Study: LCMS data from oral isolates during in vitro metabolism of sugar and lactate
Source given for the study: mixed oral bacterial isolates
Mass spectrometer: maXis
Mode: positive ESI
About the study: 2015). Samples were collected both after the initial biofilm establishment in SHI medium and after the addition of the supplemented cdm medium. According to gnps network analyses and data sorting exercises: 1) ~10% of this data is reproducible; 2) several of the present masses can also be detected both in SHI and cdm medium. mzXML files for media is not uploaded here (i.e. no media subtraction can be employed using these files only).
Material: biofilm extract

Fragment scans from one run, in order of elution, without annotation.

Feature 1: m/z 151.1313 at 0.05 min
n	Product m/z	intensity
1	135.103	999
2	134.098	372
3	151.130	330
4	120.079	325
5	136.106	163
6	94.070	90
7	130.012	89
8	103.057	85
9	132.005	78
10	148.113	78
11	130.967	67
12	121.028	63
13	134.117	62
14	129.027	57

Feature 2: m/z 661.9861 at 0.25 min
n	Product m/z	intensity
1	659.982	999
2	661.983	141
3	320.870	54
4	442.832	48
5	333.925	44
6	150.979	44
7	568.892	42
8	388.851	41
9	112.893	40
10	135.001	40
11	274.879	37
12	174.939	36
13	248.868	36
14	353.239	35

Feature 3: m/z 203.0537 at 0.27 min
n	Product m/z	intensity
1	203.052	999
2	164.931	84
3	186.080	46
4	111.973	44
5	102.093	42
6	100.072	39
7	131.002	38
8	111.023	37
9	129.063	36
10	158.995	35
11	97.031	35
12	108.078	34
13	127.056	34
14	157.046	34

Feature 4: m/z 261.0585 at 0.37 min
n	Product m/z	intensity
1	261.059	999
2	229.031	229
3	174.997	152
4	243.053	132
5	216.016	91
6	173.044	90
7	100.969	86
8	242.158	85
9	154.943	82
10	192.896	82
11	125.034	79
12	176.990	79
13	200.896	79
14	136.076	78

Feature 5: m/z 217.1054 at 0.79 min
n	Product m/z	intensity
1	217.104	999
2	128.988	200
3	176.972	122
4	195.016	116
5	211.011	111
6	200.084	106
7	119.026	103
8	177.953	101
9	131.005	99
10	149.091	94
11	118.922	91
12	129.950	89
13	127.025	88
14	174.988	86

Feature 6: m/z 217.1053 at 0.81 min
n	Product m/z	intensity
1	217.104	999
2	190.985	158
3	203.116	125
4	174.984	109
5	176.031	103
6	134.013	101
7	136.932	95
8	177.012	89
9	201.006	89
10	168.116	79
11	215.081	76
12	136.955	74
13	185.050	71
14	118.922	58

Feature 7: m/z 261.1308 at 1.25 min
n	Product m/z	intensity
1	261.129	999
2	216.054	178
3	214.953	159
4	256.942	152
5	149.006	147
6	239.908	143
7	128.986	138
8	238.948	138
9	118.081	136
10	131.001	126
11	144.979	122
12	176.083	122
13	164.972	119
14	194.941	119

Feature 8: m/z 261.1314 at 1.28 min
n	Product m/z	intensity
1	261.130	999
2	195.149	156
3	162.956	152
4	128.893	141
5	177.006	129
6	145.912	126
7	134.957	120
8	166.019	120
9	196.087	120
10	211.000	120
11	168.064	118
12	174.984	118
13	192.882	118
14	217.202	118

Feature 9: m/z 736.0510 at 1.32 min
n	Product m/z	intensity
1	644.005	999
2	602.042	173
3	382.981	122
4	338.794	120
5	645.014	114
6	517.987	104
7	194.003	100
8	664.403	100
9	115.038	94
10	582.020	94
11	660.889	94
12	463.910	92
13	647.993	92
14	492.005	90

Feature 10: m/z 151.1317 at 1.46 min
n	Product m/z	intensity
1	135.103	999
2	134.095	265
3	136.106	198
4	151.131	153
5	120.076	120
6	107.075	77
7	117.071	77
8	132.003	65
9	115.056	58
10	128.995	53
11	135.047	53
12	134.992	51
13	135.010	36
14	136.932	34

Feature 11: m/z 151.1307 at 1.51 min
n	Product m/z	intensity
1	135.102	999
2	134.098	397
3	151.129	319
4	119.074	150
5	122.096	97
6	112.002	94
7	117.069	83
8	132.001	80
9	123.961	74
10	136.105	72
11	110.060	68
12	120.079	63
13	128.018	61
14	136.920	58

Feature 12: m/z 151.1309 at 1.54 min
n	Product m/z	intensity
1	135.103	999
2	134.096	795
3	151.130	504
4	136.106	301
5	120.079	293
6	109.992	108
7	121.084	108
8	117.071	106
9	107.083	104
10	104.004	99
11	106.068	99
12	105.056	98
13	137.109	91
14	122.099	89

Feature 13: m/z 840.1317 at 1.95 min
n	Product m/z	intensity
1	644.007	999
2	645.008	195
3	750.002	136
4	617.290	104
5	727.908	104
6	750.989	96
7	177.065	94
8	644.118	89
9	383.955	88
10	645.992	84
11	667.979	84
12	412.292	74
13	576.454	73
14	175.023	71

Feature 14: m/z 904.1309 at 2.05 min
n	Product m/z	intensity
1	644.009	999
2	283.104	227
3	645.020	189
4	238.895	106
5	646.975	81
6	572.414	77
7	647.016	76
8	676.927	73
9	536.605	70
10	284.106	68
11	507.187	68
12	451.812	67
13	285.109	66
14	838.335	64

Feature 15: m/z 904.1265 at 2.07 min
n	Product m/z	intensity
1	644.009	999
2	283.108	454
3	645.009	304
4	281.113	224
5	414.448	145
6	563.937	145
7	548.616	139
8	642.967	132
9	279.981	123
10	284.105	118
11	636.800	116
12	825.740	116
13	620.766	107
14	622.016	107

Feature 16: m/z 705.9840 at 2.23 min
n	Product m/z	intensity
1	644.005	999
2	705.977	357
3	602.014	216
4	622.034	172
5	603.012	139
6	504.390	134
7	645.014	134
8	541.781	124
9	616.934	110
10	333.918	106
11	582.007	101
12	583.043	101
13	195.948	99
14	648.033	93

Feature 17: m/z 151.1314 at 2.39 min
n	Product m/z	intensity
1	135.104	999
2	136.106	340
3	151.131	273
4	132.008	176
5	134.098	165
6	95.073	108
7	107.077	94
8	89.936	76
9	107.052	74
10	110.010	74
11	124.017	68
12	120.084	63
13	139.116	37

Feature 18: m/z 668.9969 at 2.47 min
n	Product m/z	intensity
1	622.026	999
2	623.029	305
3	295.964	173
4	298.871	138
5	441.307	138
6	243.995	131
7	641.530	125
8	407.063	122
9	470.880	122
10	639.072	115
11	477.898	102
12	365.130	97
13	500.936	97
14	582.029	95

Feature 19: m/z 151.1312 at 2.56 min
n	Product m/z	intensity
1	135.104	999
2	134.096	650
3	136.108	246
4	151.131	246
5	120.079	168
6	110.008	112
7	128.020	98
8	110.025	92
9	132.000	92
10	136.934	89
11	105.060	84
12	110.975	79
13	115.961	78
14	122.094	78

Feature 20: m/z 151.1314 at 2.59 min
n	Product m/z	intensity
1	135.104	999
2	134.098	520
3	151.132	269
4	136.105	218
5	120.078	140
6	132.003	103
7	149.125	95
8	111.010	91
9	122.089	88
10	98.978	83
11	104.010	81
12	106.068	80
13	136.132	78
14	110.010	72

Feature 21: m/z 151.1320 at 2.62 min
n	Product m/z	intensity
1	135.103	999
2	151.131	402
3	134.098	332
4	120.081	225
5	136.103	97
6	132.078	96
7	146.996	91
8	91.060	79
9	96.953	79
10	121.084	78
11	132.002	68
12	106.066	67
13	129.971	67
14	130.057	65

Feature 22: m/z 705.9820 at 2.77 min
n	Product m/z	intensity
1	644.005	999
2	705.972	244
3	582.020	169
4	645.015	133
5	488.920	129
6	503.957	120
7	657.124	116
8	576.832	114
9	414.972	109
10	686.009	103
11	439.978	101
12	602.026	99
13	475.951	96
14	391.271	94

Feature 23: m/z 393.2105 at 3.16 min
n	Product m/z	intensity
1	393.207	999
2	149.021	163
3	349.001	157
4	318.904	113
5	319.654	110
6	195.049	109
7	339.989	100
8	360.018	94
9	152.007	93
10	299.945	93
11	269.955	85
12	341.882	85
13	346.152	85
14	267.939	84

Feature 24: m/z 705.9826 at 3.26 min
n	Product m/z	intensity
1	644.013	999
2	705.978	366
3	645.007	234
4	602.015	186
5	332.929	139
6	612.873	139
7	622.041	137
8	455.987	135
9	393.344	117
10	636.956	115
11	393.901	112
12	658.993	112
13	602.976	108
14	604.017	105

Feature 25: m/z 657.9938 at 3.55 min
n	Product m/z	intensity
1	528.527	999
2	375.876	870
3	462.934	764
4	622.012	658
5	491.882	588
6	416.221	529
7	561.209	505
8	566.734	494
9	121.098	482
10	474.901	482
11	626.079	482
12	107.966	470
13	448.097	470
14	519.062	470

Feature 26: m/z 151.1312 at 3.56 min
n	Product m/z	intensity
1	135.103	999
2	134.096	416
3	151.131	260
4	132.001	170
5	136.110	110
6	110.010	73
7	120.079	67
8	112.020	65
9	121.093	65
10	149.057	61
11	110.971	60
12	132.082	56
13	107.066	54
14	130.012	47

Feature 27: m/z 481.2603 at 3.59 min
n	Product m/z	intensity
1	481.259	999
2	479.248	163
3	436.059	117
4	479.383	117
5	314.911	113
6	382.078	109
7	341.227	107
8	204.959	105
9	260.881	103
10	425.337	103
11	149.127	96
12	295.194	96
13	357.858	96
14	311.189	92

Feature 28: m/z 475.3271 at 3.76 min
n	Product m/z	intensity
1	475.321	999
2	452.554	201
3	267.104	112
4	303.149	91
5	128.984	85
6	373.149	85
7	412.506	84
8	350.938	81
9	267.978	79
10	283.063	72
11	473.380	71
12	258.028	70
13	206.975	68
14	439.044	67

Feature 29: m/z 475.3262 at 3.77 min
n	Product m/z	intensity
1	475.324	999
2	369.062	137
3	394.474	127
4	313.887	125
5	241.035	123
6	188.914	113
7	369.360	113
8	373.960	109
9	314.032	105
10	434.971	105
11	283.093	103
12	419.993	97
13	301.079	91
14	251.121	87

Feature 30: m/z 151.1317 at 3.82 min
n	Product m/z	intensity
1	135.104	999
2	134.096	519
3	151.132	421
4	136.107	237
5	137.109	136
6	137.980	97
7	122.059	93
8	94.067	90
9	110.980	80
10	132.001	73
11	137.086	70
12	120.084	69
13	103.054	67
14	134.941	60

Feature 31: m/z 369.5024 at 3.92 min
n	Product m/z	intensity
1	338.998	999
2	348.003	931
3	331.000	618
4	337.996	593
5	345.220	593
6	339.993	550
7	328.997	542
8	349.006	542
9	360.007	533
10	270.934	525
11	358.185	525
12	367.137	525
13	205.118	508
14	354.335	508

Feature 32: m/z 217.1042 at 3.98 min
n	Product m/z	intensity
1	217.105	999
2	131.001	146
3	186.129	142
4	174.114	133
5	100.076	131
6	194.974	131
7	175.991	120
8	204.062	100
9	214.865	100
10	146.979	97
11	198.180	77
12	194.086	58

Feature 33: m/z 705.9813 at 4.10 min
n	Product m/z	intensity
1	644.013	999
2	645.013	450
3	705.977	352
4	275.120	174
5	703.984	166
6	646.019	162
7	431.913	152
8	606.451	136
9	504.989	133
10	540.004	133
11	591.023	133
12	601.997	133
13	271.246	131
14	483.974	131

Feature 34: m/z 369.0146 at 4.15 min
n	Product m/z	intensity
1	349.002	999
2	311.934	918
3	147.115	576
4	289.938	558
5	319.981	549
6	334.078	549
7	341.238	549
8	229.918	540
9	340.019	540
10	308.988	522
11	312.092	513
12	100.973	504
13	316.938	504
14	327.991	504

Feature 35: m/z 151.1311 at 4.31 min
n	Product m/z	intensity
1	135.103	999
2	136.107	348
3	134.097	341
4	151.130	326
5	145.077	116
6	122.096	109
7	124.019	92
8	132.001	89
9	120.079	88
10	116.936	85
11	122.063	83
12	136.065	77
13	134.939	74
14	107.072	73

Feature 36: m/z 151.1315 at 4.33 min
n	Product m/z	intensity
1	135.104	999
2	134.097	300
3	120.080	194
4	136.106	143
5	151.130	87
6	148.111	78
7	106.064	44
8	136.130	42
9	93.071	41
10	116.046	40
11	94.074	39
12	122.096	39
13	124.026	39
14	121.085	38

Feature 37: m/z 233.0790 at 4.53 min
n	Product m/z	intensity
1	233.078	999
2	166.977	122
3	112.990	120
4	130.996	112
5	192.943	95
6	168.111	93
7	193.997	93
8	101.948	83
9	133.923	79
10	218.045	79
11	210.001	75
12	169.948	69
13	100.955	58
14	146.992	52

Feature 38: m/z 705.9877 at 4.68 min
n	Product m/z	intensity
1	644.005	999
2	360.959	143
3	637.966	120
4	308.219	118
5	472.350	108
6	276.939	104
7	525.064	100
8	602.025	100
9	669.940	100
10	507.837	95
11	640.039	95
12	492.928	91
13	513.946	87
14	558.016	87

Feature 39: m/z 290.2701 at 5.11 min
n	Product m/z	intensity
1	290.268	999
2	272.253	139
3	211.145	137
4	288.061	116
5	138.970	110
6	185.093	108
7	254.245	103
8	150.973	101
9	288.257	101
10	196.213	96
11	102.088	93
12	123.152	92
13	144.969	92
14	103.098	90

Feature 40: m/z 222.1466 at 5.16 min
n	Product m/z	intensity
1	150.036	999
2	177.047	803
3	136.024	438
4	222.146	337
5	117.056	266
6	162.000	249
7	150.067	245
8	178.054	245
9	177.142	221
10	208.027	221
11	189.133	214
12	190.055	210
13	180.083	200
14	151.034	196

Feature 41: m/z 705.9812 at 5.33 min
n	Product m/z	intensity
1	644.009	999
2	705.972	238
3	350.774	195
4	645.007	176
5	585.261	161
6	388.179	159
7	654.494	154
8	598.868	147
9	686.567	140
10	393.254	137
11	455.980	137
12	581.999	130
13	492.801	120
14	517.992	120

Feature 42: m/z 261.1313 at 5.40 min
n	Product m/z	intensity
1	261.128	999
2	144.897	115
3	120.079	106
4	133.034	103
5	188.075	103
6	138.989	101
7	176.961	100
8	56.927	96
9	146.994	93
10	199.930	93
11	211.967	93
12	242.995	84
13	128.988	83
14	107.048	78

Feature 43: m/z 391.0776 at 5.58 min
n	Product m/z	intensity
1	391.075	999
2	248.070	262
3	360.011	204
4	269.073	199
5	349.002	151
6	166.985	149
7	249.073	148
8	207.095	133
9	316.067	133
10	242.067	120
11	178.086	118
12	279.083	116
13	351.009	116
14	291.357	113

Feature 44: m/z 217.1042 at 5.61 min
n	Product m/z	intensity
1	217.103	999
2	177.118	183
3	188.969	147
4	196.997	138
5	207.098	123
6	147.001	121
7	200.200	114
8	132.003	109
9	200.068	107
10	178.995	97
11	152.953	95

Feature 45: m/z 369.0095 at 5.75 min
n	Product m/z	intensity
1	348.999	999
2	318.991	636
3	241.963	553
4	325.003	553
5	339.014	528
6	162.132	520
7	175.034	520
8	285.039	520
9	108.045	512
10	305.959	512
11	125.074	495
12	176.914	495
13	328.983	495
14	181.971	462

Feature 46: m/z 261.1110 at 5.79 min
n	Product m/z	intensity
1	261.110	999
2	246.963	130
3	157.033	100
4	146.999	96
5	212.094	93
6	258.952	93
7	147.115	89
8	218.916	87
9	161.987	76
10	238.948	73
11	230.968	71
12	212.013	70
13	178.926	67
14	259.138	57

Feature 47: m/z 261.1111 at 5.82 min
n	Product m/z	intensity
1	261.109	999
2	171.037	109
3	243.097	75
4	215.040	73
5	134.973	68
6	188.920	68
7	159.060	65
8	245.929	65
9	197.967	64
10	187.018	54
11	255.941	54
12	229.928	50
13	236.952	46
14	182.116	42

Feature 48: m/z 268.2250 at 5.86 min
n	Product m/z	intensity
1	268.224	999
2	211.147	112
3	174.926	88
4	177.006	72
5	228.894	70
6	229.220	65
7	250.935	65
8	247.965	63
9	130.996	59
10	228.055	59
11	251.200	58
12	165.087	55
13	181.105	50
14	226.145	43

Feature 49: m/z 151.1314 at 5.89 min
n	Product m/z	intensity
1	135.104	999
2	134.097	521
3	151.131	396
4	136.110	257
5	120.079	86
6	94.061	64
7	73.013	61
8	121.088	55
9	132.005	55
10	122.101	53
11	133.011	46
12	130.012	44
13	98.960	34
14	137.086	34

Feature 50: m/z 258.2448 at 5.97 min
n	Product m/z	intensity
1	102.101	999
2	93.069	803
3	195.954	701
4	180.134	659
5	130.996	649
6	101.948	628
7	241.149	608
8	176.937	567
9	156.055	525
10	231.988	505
11	242.212	505
12	217.986	494
13	146.958	474
14	246.976	474

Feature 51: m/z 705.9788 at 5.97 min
n	Product m/z	intensity
1	644.009	999
2	705.978	239
3	645.014	234
4	622.034	147
5	289.133	140
6	461.372	140
7	580.063	131
8	426.775	127
9	582.606	127
10	284.827	120
11	546.884	118
12	471.961	116
13	531.904	116
14	578.899	116

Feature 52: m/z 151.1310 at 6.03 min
n	Product m/z	intensity
1	135.104	999
2	134.096	328
3	151.130	238
4	136.107	133
5	120.081	125
6	97.055	45
7	140.976	42
8	110.008	40
9	132.005	38
10	134.980	38
11	117.070	37
12	121.085	36
13	106.066	35
14	94.063	32

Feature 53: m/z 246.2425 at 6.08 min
n	Product m/z	intensity
1	246.241	999
2	226.217	743
3	244.225	630
4	226.180	497
5	227.217	453
6	227.182	288
7	198.184	231
8	209.147	158
9	209.166	150
10	190.158	132
11	224.123	132
12	174.132	126
13	181.183	126
14	100.074	124

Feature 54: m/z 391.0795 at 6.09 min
n	Product m/z	intensity
1	360.009	999
2	349.003	865
3	184.950	633
4	361.039	633
5	317.927	616
6	219.016	606
7	307.978	580
8	312.968	580
9	329.016	562
10	243.951	526
11	113.991	508
12	254.895	508
13	258.985	508
14	311.947	508

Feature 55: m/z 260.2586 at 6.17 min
n	Product m/z	intensity
1	260.257	999
2	106.083	206
3	194.003	134
4	106.109	111
5	98.986	105
6	107.089	99
7	166.985	95
8	164.076	92
9	217.047	88
10	138.966	82
11	175.021	82

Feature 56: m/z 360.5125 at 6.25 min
n	Product m/z	intensity
1	304.043	999
2	220.975	929
3	247.983	630
4	249.975	611
5	338.912	439
6	328.994	407
7	305.938	401
8	310.986	388
9	157.908	382
10	192.907	356
11	261.927	356
12	265.962	350
13	101.956	337
14	208.930	337

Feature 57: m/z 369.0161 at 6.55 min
n	Product m/z	intensity
1	233.005	999
2	349.008	949
3	229.929	861
4	338.999	787
5	228.121	774
6	230.883	774
7	244.054	724
8	319.982	724
9	346.005	724
10	346.253	724
11	332.403	712
12	136.081	687
13	328.999	687
14	288.980	674

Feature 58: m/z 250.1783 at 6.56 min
n	Product m/z	intensity
1	250.178	999
2	101.946	107
3	214.009	96
4	212.007	92
5	217.082	88
6	158.930	83
7	191.996	76
8	166.936	71
9	116.931	68
10	229.078	68
11	179.926	63
12	215.149	62
13	177.958	57
14	196.919	39

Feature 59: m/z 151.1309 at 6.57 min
n	Product m/z	intensity
1	135.104	999
2	151.131	305
3	134.095	292
4	136.106	125
5	120.079	85
6	121.085	81
7	133.002	36
8	93.069	33
9	147.066	32
10	148.113	31

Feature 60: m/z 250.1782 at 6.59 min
n	Product m/z	intensity
1	250.177	999
2	238.951	150
3	152.090	132
4	194.003	132
5	178.929	126
6	172.116	118
7	194.097	110
8	248.087	110
9	241.988	104
10	204.959	102
11	227.113	96
12	199.995	88
13	205.934	86
14	167.134	84
